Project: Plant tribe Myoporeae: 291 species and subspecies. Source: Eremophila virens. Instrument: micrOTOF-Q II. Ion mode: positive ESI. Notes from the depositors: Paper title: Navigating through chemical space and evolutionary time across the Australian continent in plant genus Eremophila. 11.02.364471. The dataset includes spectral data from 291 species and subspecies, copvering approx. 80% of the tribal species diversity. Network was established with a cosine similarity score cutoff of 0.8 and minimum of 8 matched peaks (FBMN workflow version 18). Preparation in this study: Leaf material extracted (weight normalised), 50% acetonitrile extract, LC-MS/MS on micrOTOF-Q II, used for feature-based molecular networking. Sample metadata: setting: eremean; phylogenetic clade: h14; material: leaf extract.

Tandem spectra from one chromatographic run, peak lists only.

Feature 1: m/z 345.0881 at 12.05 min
# S over 25%
329.068	330.071	284.072	301.089
# M 5 to 25%
193.115	83.062	285.082

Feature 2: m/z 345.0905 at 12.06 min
# S over 25%
345.095
# M 5 to 25%
329.064	330.069	284.074
# W up to 5%
331.068	301.069	285.091	81.067	227.092	195.092	69.073	199.153	241.066	329.167	167.033

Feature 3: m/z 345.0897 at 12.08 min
# S over 25%
329.067	330.071	284.065
# M 5 to 25%
315.061	331.077	300.070	301.069	285.076	281.218
# W up to 5%
109.110	316.061	193.105

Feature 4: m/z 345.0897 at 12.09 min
# S over 25%
329.066	330.072	284.065
# M 5 to 25%
301.070	331.076	315.055	300.059	302.120	302.072	284.168
# W up to 5%
159.066	271.059	285.070	284.139

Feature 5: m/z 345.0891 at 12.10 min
# S over 25%
329.065	330.074	284.069
# M 5 to 25%
301.066	300.061	331.085	285.078
# W up to 5%
316.052

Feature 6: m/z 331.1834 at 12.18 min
# S over 25%
257.117	213.126	275.129	239.109
# M 5 to 25%
159.078	171.080	215.072	258.122	203.074	240.107	227.136	211.107	185.102	214.125	276.134	157.063	191.074	189.056	217.086	69.070	259.126	159.112
# W up to 5%
145.065	201.054	243.093

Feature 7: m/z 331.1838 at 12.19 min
# S over 25%
257.117	213.128	275.130	239.107
# M 5 to 25%
171.082	258.120	215.072	276.131	159.082	203.075	157.065	214.132	201.054	185.093
# W up to 5%
211.114	229.091	198.101	240.116

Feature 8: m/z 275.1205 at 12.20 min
# S over 25%
171.079	239.106	213.125	157.063	198.105
# M 5 to 25%
240.105	215.068	172.087	211.109	212.113	201.050	143.081	183.081	170.070	183.121	257.116	197.052	197.089	155.087	185.094	184.091	195.114	235.176	216.063	214.131	193.098	158.066	212.077

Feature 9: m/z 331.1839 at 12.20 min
# S over 25%
257.118	213.127	275.128	239.106
# M 5 to 25%
171.080	258.120	215.072	214.131	211.111	159.079	157.064	276.131	240.110
# W up to 5%
185.100	203.071

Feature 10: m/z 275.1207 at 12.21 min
# S over 25%
171.080	239.108	213.129	215.070	211.111	185.100
# M 5 to 25%
198.102	157.067	257.115	143.084	201.063	214.132	172.087	240.113	197.090	212.112	158.073	169.081	168.093	183.081	193.102	216.072	184.093	181.099	181.068	182.074	155.085	156.111

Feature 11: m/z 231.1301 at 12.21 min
# S over 25%
161.096	173.097	174.107	186.106
# M 5 to 25%
158.073	159.079	147.078	121.064	160.086	175.117	172.091	201.099	145.103	188.117	187.116	203.148	162.101	155.088	170.109	145.067	171.081	105.072	146.076	213.127	91.053	216.120	133.099	198.107

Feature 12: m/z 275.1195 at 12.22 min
# S over 25%
171.081	239.106	213.126	157.066	215.072
# M 5 to 25%
184.085	185.098	211.114	201.054	198.102	183.114	193.101	257.118	240.110	212.118	143.091	172.083	197.061	141.068	157.104	214.128	158.074	169.065	183.084	196.083	129.067	131.087	69.069

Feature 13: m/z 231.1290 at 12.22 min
# S over 25%
161.095	173.096	174.104	159.078
# M 5 to 25%
147.080	186.101	201.089	231.131	160.089	121.066	187.110	145.099	202.094	105.069	146.068	175.109	172.087	213.127	135.080	162.103	145.065	171.085	143.088	198.104	183.080	128.063	158.082	119.094

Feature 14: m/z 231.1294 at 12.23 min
# S over 25%
161.095	173.098	174.104	159.079	186.101
# M 5 to 25%
201.099	160.089	198.103	175.110	162.100	133.101	146.070	172.092	121.066	155.095	143.087	187.105	203.152	147.083	135.081	105.070	185.095	183.081	158.075	171.086	188.122	131.085	183.129

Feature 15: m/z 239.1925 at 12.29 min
# S over 25%
81.069	95.086	105.068	147.116	123.118	109.101	69.069	119.089	107.084
# M 5 to 25%
93.071	133.102	203.180	121.100	161.132	67.053	137.132	97.100	79.054	82.071	163.149	83.087	149.128	135.120	136.112	148.121	165.129	110.108	120.085

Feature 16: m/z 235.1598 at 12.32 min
# S over 25%
137.059	151.076
# M 5 to 25%
123.079	138.062	95.087	109.063	105.070	152.072	133.063	133.103	69.069	149.093	79.051	67.054	83.048	69.038	159.118	107.087	91.052	108.058
# W up to 5%
81.075	134.067	175.150	119.087	131.083

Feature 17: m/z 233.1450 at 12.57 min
# S over 25%
151.074	137.059	177.090	121.064
# M 5 to 25%
191.106	95.087	149.095	152.083	67.053	123.082	163.079	149.061	69.032	173.095	164.083	79.052	109.100	138.061	159.076	81.066	109.069	178.090	163.115	91.055	93.073	123.042	135.084	150.066

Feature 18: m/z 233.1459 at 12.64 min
# S over 25%
151.074	137.058	177.092	191.106
# M 5 to 25%
149.094	163.075	152.077	95.086	164.080	81.069	121.070	97.032	91.053	145.100	109.104	119.084	109.070	150.060	67.053	105.067	123.082	138.065	192.123	135.075	173.094	159.078	159.106	163.110

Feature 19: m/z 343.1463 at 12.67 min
# S over 25%
95.085	215.070	213.088	325.142	251.143	279.135	297.149	241.085	199.078	227.071	69.069	214.096	201.056
# M 5 to 25%
187.074	173.061	185.098	326.146	83.086	209.097	243.066	229.080	195.078	203.064	269.159	252.148	96.087	223.075	219.065

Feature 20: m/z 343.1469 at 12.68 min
# S over 25%
95.085	325.143	213.088	215.069	251.143	297.147	241.089	199.075	243.065	201.054	227.070	279.137	195.080	173.060
# M 5 to 25%
83.085	69.072	185.098	209.099	187.081	252.146	298.155	326.146	307.129	214.095	236.119	219.064	229.085	211.071

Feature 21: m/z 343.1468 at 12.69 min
# S over 25%
95.086	251.143	325.143	213.090	215.070	297.146	241.084	199.076	69.070	279.136	243.066	227.074	201.058
# M 5 to 25%
187.076	252.148	195.079	229.081	269.155	209.095	185.098	326.143	83.084	173.059	171.079	269.084	236.119	219.068	214.091

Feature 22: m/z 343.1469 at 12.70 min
# S over 25%
95.086	215.072	251.142	325.142	213.090	297.150	241.086	201.054	69.069	199.076	173.060	195.082	279.140	243.066	227.072
# M 5 to 25%
227.097	185.097	326.148	209.094	252.146	187.076	83.087	269.151	203.066	171.079	216.073	229.086	307.133

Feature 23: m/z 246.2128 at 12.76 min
# S over 25%
174.127
# M 5 to 25%
175.128	134.093	160.130
# W up to 5%
136.077

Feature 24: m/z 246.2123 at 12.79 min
# S over 25%
174.128
# M 5 to 25%
175.130
# W up to 5%
144.084

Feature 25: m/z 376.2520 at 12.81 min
# S over 25%
302.183	292.204	293.194	209.127	358.253
# M 5 to 25%
274.183	303.191	125.072	160.090	240.132	275.187	218.132	364.945	337.221	112.068	187.081

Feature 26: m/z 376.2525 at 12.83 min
# S over 25%
302.189	292.204	293.187	209.130	303.187
# M 5 to 25%
358.247	275.175	218.141	311.210	294.191	84.080	231.045	274.193	219.107	350.726	208.142
# W up to 5%
359.261	57.067	303.066	125.063	281.218	295.323

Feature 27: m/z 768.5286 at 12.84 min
# S over 25%
393.287	376.259	394.283	377.261
# M 5 to 25%
395.292

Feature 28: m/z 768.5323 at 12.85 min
# S over 25%
376.259	393.287	394.284	377.263
# W up to 5%
395.292

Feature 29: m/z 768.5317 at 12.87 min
# S over 25%
376.258	393.286
# M 5 to 25%
377.264	394.286

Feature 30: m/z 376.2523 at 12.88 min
# S over 25%
302.186	293.189	292.198	209.129
# M 5 to 25%
303.196	358.245	275.175	294.194	275.216	210.126	208.143	359.249	219.109	218.123	276.182
# W up to 5%
304.198
